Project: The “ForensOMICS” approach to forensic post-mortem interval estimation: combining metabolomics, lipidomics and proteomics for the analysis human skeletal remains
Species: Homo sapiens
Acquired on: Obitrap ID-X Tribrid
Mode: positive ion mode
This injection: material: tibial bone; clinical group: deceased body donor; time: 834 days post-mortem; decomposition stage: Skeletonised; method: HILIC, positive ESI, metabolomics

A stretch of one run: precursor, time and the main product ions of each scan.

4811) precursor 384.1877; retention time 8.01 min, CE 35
> 117.0904 100
> 133.0104 50
> 142.0493 50
> 199.0704 80
> 222.0838 46
> 278.0703 38
> 367.2675 51

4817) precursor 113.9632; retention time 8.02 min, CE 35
> 55.9726 100
> 73.9051 93

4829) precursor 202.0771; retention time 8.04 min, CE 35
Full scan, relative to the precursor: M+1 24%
> 70.0489 4
> 132.9661 4
> 197.0042 3
> 202.0769 100

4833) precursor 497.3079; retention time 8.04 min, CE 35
> 70.0647 100
> 86.9432 36
> 87.0545 34
> 98.0279 33
> 129.1013 40
> 183.1485 51
> 274.8400 37
> 284.1776 41
> 341.2170 41
> 451.3980 46
> 497.3146 39

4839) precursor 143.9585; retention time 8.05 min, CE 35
> 60.0014 61
> 98.0960 94
> 116.9713 100
> 137.8797 62
> 141.0053 68

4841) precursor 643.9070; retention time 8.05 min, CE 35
> 87.0435 39
> 89.0592 100
> 102.0200 39
> 104.8509 30
> 133.0853 73
> 177.1117 35
> 374.0591 32
> 409.4950 34

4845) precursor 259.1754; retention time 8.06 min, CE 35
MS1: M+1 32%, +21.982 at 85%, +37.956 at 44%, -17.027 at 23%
> 58.0347 48
> 72.0804 100
> 83.1043 63
> 131.1172 59
> 137.9472 56
> 141.1024 48
> 241.9678 55

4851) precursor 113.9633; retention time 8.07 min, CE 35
> 68.0491 100
> 85.0861 61
> 97.0382 59
> 104.1352 60

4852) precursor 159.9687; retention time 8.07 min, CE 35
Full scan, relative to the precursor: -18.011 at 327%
> 70.0647 64
> 92.0522 85
> 93.0361 62
> 93.1044 69
> 98.0959 70
> 100.0751 100
> 101.0593 75
> 101.0789 57

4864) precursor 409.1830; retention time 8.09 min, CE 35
> 174.0996 6
> 230.7495 6
> 247.8545 5
> 250.7840 6
> 374.7037 5
> 385.1529 6
> 409.1828 100

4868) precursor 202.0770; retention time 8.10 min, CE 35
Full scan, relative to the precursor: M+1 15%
> 55.8503 3
> 57.2752 3
> 58.9817 4
> 67.1644 3
> 105.2640 3
> 173.4564 23
> 173.4657 9
> 178.7426 4
> 202.0771 100

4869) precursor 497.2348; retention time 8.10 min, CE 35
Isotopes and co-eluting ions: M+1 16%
> 166.8102 5
> 184.8695 5
> 380.8353 5
> 497.2349 100

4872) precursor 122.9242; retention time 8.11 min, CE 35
> 58.2802 31
> 67.0066 30
> 77.2881 39
> 81.0443 100
> 93.5110 31
> 96.4549 30
> 98.7089 28
> 107.5114 32
> 113.4647 31
> 116.3305 29

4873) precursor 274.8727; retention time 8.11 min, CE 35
> 62.1754 7
> 65.2019 8
> 75.3416 7
> 88.1952 6
> 117.9649 7
> 122.9240 100
> 129.7713 7
> 149.2852 6
> 173.4594 15
> 183.7072 8

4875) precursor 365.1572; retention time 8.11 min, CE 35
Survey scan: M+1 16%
> 91.9800 8
> 96.0876 10
> 159.1400 9
> 212.8418 10
> 365.1571 100

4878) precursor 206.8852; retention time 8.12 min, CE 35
> 52.6155 19
> 63.5073 17
> 69.1138 15
> 103.6766 17
> 106.7448 15
> 107.0183 17
> 120.5996 16
> 122.9239 100
> 173.4578 71

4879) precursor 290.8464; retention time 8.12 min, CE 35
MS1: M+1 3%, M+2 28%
> 60.2812 2
> 75.5996 2
> 89.7329 3
> 122.9239 100
> 157.0358 2
> 173.4551 6
> 173.4642 10
> 206.8851 3
> 240.5347 3
> 288.6120 2

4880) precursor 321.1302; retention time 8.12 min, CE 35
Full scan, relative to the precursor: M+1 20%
> 74.8912 16
> 99.1114 16
> 117.0934 15
> 160.1295 16
> 162.2032 15
> 173.7966 19
> 197.7855 16
> 242.9011 19
> 280.9622 18
> 321.1302 100

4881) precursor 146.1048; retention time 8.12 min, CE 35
> 60.0553 13
> 61.0586 3
> 86.0597 52
> 87.0630 100
> 129.0790 2
> 129.0847 12
> 146.1050 2

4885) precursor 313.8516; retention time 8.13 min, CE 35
> 96.0085 84
> 122.9243 100
> 240.0863 84
> 292.6807 96

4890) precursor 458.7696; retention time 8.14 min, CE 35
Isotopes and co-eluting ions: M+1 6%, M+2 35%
> 115.9635 6
> 122.9240 100
> 131.0367 6
> 200.9361 6
> 206.8853 38
> 290.8456 7
> 322.2141 7
> 337.1699 6

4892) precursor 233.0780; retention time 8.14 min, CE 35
> 53.2656 35
> 57.1277 34
> 64.7581 40
> 87.1334 43
> 113.4063 37
> 121.9063 38
> 147.3358 54
> 147.3432 48
> 147.3539 100
> 147.3629 78
> 147.3713 71
> 173.4604 94
> 201.4357 39

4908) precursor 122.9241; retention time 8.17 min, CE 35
> 52.2155 91
> 59.5434 98
> 60.6167 85
> 69.4336 76
> 69.8261 84
> 88.6083 78
> 98.3968 88
> 101.5213 100

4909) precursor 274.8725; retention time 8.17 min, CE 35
> 90.1096 5
> 97.0669 5
> 116.9675 5
> 122.9240 100
> 124.0871 5
> 128.8650 5
> 144.0225 5
> 166.0611 5
> 247.1149 5
> 248.7434 6

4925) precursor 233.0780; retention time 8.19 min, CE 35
> 80.1963 29
> 88.7932 32
> 91.2298 31
> 103.1734 36
> 127.7660 32
> 144.6900 33
> 149.1639 33
> 159.5202 34
> 173.4567 100
> 173.4660 56
> 180.1537 29
> 192.6627 32
> 206.6001 30
> 222.2754 33

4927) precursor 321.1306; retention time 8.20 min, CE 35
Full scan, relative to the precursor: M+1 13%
> 60.9093 24
> 62.0156 24
> 79.9137 26
> 83.0122 24
> 107.9419 24
> 255.7575 25
> 321.1305 100

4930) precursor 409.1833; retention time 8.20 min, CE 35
> 80.0153 9
> 82.9140 9
> 83.9613 9
> 128.9390 9
> 390.1575 10
> 409.1827 100

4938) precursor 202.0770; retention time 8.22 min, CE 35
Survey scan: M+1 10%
> 56.7292 3
> 58.2079 3
> 65.2218 3
> 86.0960 4
> 141.9773 3
> 147.3371 3
> 147.3457 5
> 147.3543 8
> 147.3635 7
> 147.3725 4
> 166.2834 3
> 172.4208 3
> 173.4595 7
> 202.0768 100

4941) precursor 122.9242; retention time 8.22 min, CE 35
> 56.5962 51
> 62.2743 65
> 65.7857 51
> 72.5516 58
> 73.2547 54
> 76.4337 61
> 80.0492 100
> 89.7458 49
> 90.3462 50
> 95.3739 48
> 96.8544 49
> 116.2477 68

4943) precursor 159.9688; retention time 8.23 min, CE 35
> 82.0341 69
> 90.9616 61
> 92.0522 88
> 101.0592 100
> 102.9263 59

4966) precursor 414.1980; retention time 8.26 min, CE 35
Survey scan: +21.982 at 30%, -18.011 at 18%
> 70.0648 100
> 111.1253 42
> 147.1147 38
> 345.2148 39
> 396.1860 51

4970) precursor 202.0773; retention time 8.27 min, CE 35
> 62.0919 4
> 102.0909 6
> 199.1993 3
> 202.0770 100

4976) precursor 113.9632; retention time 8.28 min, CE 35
> 52.9558 64
> 55.0823 73
> 57.0700 69
> 69.0695 100
> 72.0804 81
> 88.1230 73
> 96.8594 70

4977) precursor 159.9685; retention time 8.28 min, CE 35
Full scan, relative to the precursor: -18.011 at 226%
> 55.9261 70
> 61.0045 77
> 92.0520 85
> 93.0361 100
> 131.8443 77
> 149.0146 74

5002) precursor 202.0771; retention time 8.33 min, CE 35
> 58.0648 3
> 84.0804 4
> 144.1013 100
> 202.0770 20

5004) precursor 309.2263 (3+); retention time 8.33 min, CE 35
> 103.8889 34
> 103.9714 34
> 112.7043 37
> 114.6621 31
> 125.1143 34
> 128.3453 35
> 128.6010 42
> 156.4068 48
> 161.4151 51
> 166.0829 55
> 173.4573 100
> 184.4991 50
> 217.9661 61
> 285.8695 87
> 336.6125 56
> 359.0204 53
> 398.2442 59
> 401.1865 55
> 602.1541 73
> 880.8024 59

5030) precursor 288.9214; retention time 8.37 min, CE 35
> 57.0696 96
> 62.8968 34
> 71.0130 31
> 90.9762 100
> 106.9863 29
> 132.1363 31
> 171.1374 74
> 193.1646 29
> 220.9341 42

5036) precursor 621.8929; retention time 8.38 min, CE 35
> 87.0437 62
> 89.0593 100
> 93.8810 42
> 133.0855 92
> 177.1113 73
> 219.8958 48

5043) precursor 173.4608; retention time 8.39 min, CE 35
> 71.0171 96
> 104.9704 81
> 113.1198 100
> 127.9518 83

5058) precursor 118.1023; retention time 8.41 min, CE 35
> 58.0649 100
> 59.0727 69

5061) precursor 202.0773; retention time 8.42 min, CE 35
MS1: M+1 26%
> 58.0648 4
> 84.0803 3
> 102.0906 2
> 144.1013 100
> 192.9859 2
> 202.0771 63

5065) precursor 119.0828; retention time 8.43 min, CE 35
> 58.0648 69
> 59.0682 100
> 59.0726 45
> 60.0760 65

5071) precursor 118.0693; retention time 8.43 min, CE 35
> 58.0648 100
> 59.0726 67

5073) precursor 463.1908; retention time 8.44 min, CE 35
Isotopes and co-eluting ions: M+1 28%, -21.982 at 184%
> 99.1314 3
> 150.1033 3
> 240.9996 4
> 265.1266 5
> 282.9364 4
> 302.2167 3
> 361.1469 7
> 377.4171 3
> 463.1908 100

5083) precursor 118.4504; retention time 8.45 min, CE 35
> 58.0648 100
> 59.0726 37

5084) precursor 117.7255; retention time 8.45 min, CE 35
> 58.0648 100
> 59.0726 37
> 72.0806 2

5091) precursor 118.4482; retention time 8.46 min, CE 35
> 58.0648 100
> 59.0726 68

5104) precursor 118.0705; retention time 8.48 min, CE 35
> 58.0648 100
> 59.0727 52

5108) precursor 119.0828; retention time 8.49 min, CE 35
> 58.0648 79
> 59.0682 100
> 59.0727 51
> 60.0760 69
> 61.0862 9
> 63.9321 8
> 85.9009 8
> 91.0691 12
> 99.0584 9

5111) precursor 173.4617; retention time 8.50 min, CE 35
> 51.7225 40
> 51.7366 41
> 59.1064 40
> 96.9062 46
> 109.8610 45
> 115.5943 48
> 116.3674 46
> 119.2824 45
> 127.4902 48
> 147.3401 80
> 147.3487 96
> 147.3592 100
> 147.3671 77
> 173.4644 51

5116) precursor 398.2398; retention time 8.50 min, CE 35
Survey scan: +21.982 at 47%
> 70.0648 100
> 73.9892 37
> 77.0463 51
> 86.0596 52
> 90.9835 38
> 120.1488 40
> 135.9363 36
> 139.0650 37
> 143.0816 46
> 171.0764 69
> 183.1486 74
> 243.8791 44
> 313.9454 47
> 398.2394 83

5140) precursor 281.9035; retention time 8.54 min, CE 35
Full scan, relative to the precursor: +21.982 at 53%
> 70.0648 56
> 90.9762 100
> 173.0777 51
> 208.1075 87
> 219.9779 46

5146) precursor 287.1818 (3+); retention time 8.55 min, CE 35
> 104.7036 26
> 116.1157 34
> 116.1332 27
> 128.4290 30
> 133.0212 35
> 147.3319 40
> 147.3415 49
> 147.3512 66
> 147.3618 71
> 147.3710 51
> 147.3811 34
> 156.4572 35
> 173.4592 85
> 181.9115 32
> 197.8828 33
> 216.5551 41
> 228.1339 44
> 287.1817 100
> 375.3135 39
> 428.6769 41
> 459.3305 40
> 705.0536 45

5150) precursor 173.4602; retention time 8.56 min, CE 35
> 58.1326 13
> 61.0210 13
> 61.2360 13
> 89.8130 14
> 105.4483 14
> 106.5810 12
> 173.4638 100

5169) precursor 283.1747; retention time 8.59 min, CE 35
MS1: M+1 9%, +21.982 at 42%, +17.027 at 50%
> 70.0648 82
> 72.0805 40
> 84.0804 59
> 97.8777 35
> 98.0596 91
> 102.9433 33
> 129.1018 100
> 236.1389 37

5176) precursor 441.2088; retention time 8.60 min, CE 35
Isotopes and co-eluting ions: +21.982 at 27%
> 70.0647 100
> 116.0689 21
> 188.1025 29
> 274.1073 23
> 285.1544 36
> 312.1712 26
> 319.6936 19

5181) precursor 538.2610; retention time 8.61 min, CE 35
> 83.9313 57
> 89.0593 100
> 197.0914 56
> 198.8414 62
> 285.1549 58
> 296.1233 85
> 367.1613 89
> 424.1809 86

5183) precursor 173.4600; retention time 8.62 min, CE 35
> 60.9227 96
> 66.9677 93
> 74.0239 100
> 87.1245 74
> 115.1123 74

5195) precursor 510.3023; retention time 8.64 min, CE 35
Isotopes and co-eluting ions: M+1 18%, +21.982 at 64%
> 70.0647 81
> 127.0859 25
> 252.8686 21
> 315.8433 22
> 339.4068 24
> 468.7213 25
> 494.4259 23
> 510.3026 100

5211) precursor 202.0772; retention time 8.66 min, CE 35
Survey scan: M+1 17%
> 56.0827 3
> 56.9160 3
> 60.9998 3
> 144.1011 4
> 164.9038 3
> 166.1518 3
> 184.1414 3
> 202.0769 100
